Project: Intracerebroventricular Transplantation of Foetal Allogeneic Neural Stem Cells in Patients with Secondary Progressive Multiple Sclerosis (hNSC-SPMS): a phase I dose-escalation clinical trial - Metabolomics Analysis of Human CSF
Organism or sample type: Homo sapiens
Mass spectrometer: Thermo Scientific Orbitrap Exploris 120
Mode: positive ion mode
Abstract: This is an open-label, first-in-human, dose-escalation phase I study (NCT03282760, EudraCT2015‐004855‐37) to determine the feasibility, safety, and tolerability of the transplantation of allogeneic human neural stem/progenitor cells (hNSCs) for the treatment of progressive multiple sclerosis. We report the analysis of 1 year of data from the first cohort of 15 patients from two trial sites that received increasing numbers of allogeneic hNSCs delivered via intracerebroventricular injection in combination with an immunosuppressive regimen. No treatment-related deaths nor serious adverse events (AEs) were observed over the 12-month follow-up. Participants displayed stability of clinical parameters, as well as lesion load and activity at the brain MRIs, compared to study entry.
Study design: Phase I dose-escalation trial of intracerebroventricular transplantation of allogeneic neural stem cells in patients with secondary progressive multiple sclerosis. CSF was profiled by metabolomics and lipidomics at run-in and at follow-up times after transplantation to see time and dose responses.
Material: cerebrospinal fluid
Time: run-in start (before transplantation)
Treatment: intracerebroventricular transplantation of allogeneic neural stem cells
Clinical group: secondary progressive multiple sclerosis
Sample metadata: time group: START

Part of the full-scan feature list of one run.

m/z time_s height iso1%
358.0670 173 1.3e5 -
709.1488 174 8.2e5 42
711.1275 174 3.3e5 -
540.1246 174 3.0e5 41
818.2131 174 3.0e5 -
103.9556 174 3.0e5 -
523.0966 174 2.4e5 -
871.1817 174 2.4e5 -
451.3394 174 4.7e5 -
708.1701 174 3.2e5 -
721.1853 174 2.4e5 -
352.3213 174 1.9e5 -
147.9837 174 1.2e5 -
845.1132 174 8.3e5 70
727.1224 174 2.6e5 46
770.8513 174 2.3e5 -
420.8851 174 1.6e5 -
488.8728 174 1.3e5 -
466.1273 175 6.2e4 -
667.1764 175 5.9e4 -
421.2538 175 3.0e5 27
124.0870 175 2.4e5 -
113.0711 175 2.1e5 -
83.0605 175 1.9e5 -
239.2369 175 1.8e5 -
523.3829 175 5.2e4 64
683.5436 175 3.9e5 40
358.2438 176 1.8e5 50
234.1319 176 1.7e5 26
770.4375 176 7.6e4 49
378.7571 176 5.2e4 56
140.0683 176 2.8e5 -
785.1468 176 6.6e5 71
727.1224 176 3.4e5 57
447.0996 176 1.9e5 30
651.1248 176 6.4e4 -
355.0699 177 5.4e5 21
707.1697 177 5.4e5 -
669.1563 177 5.0e5 54
355.2819 177 3.3e5 15
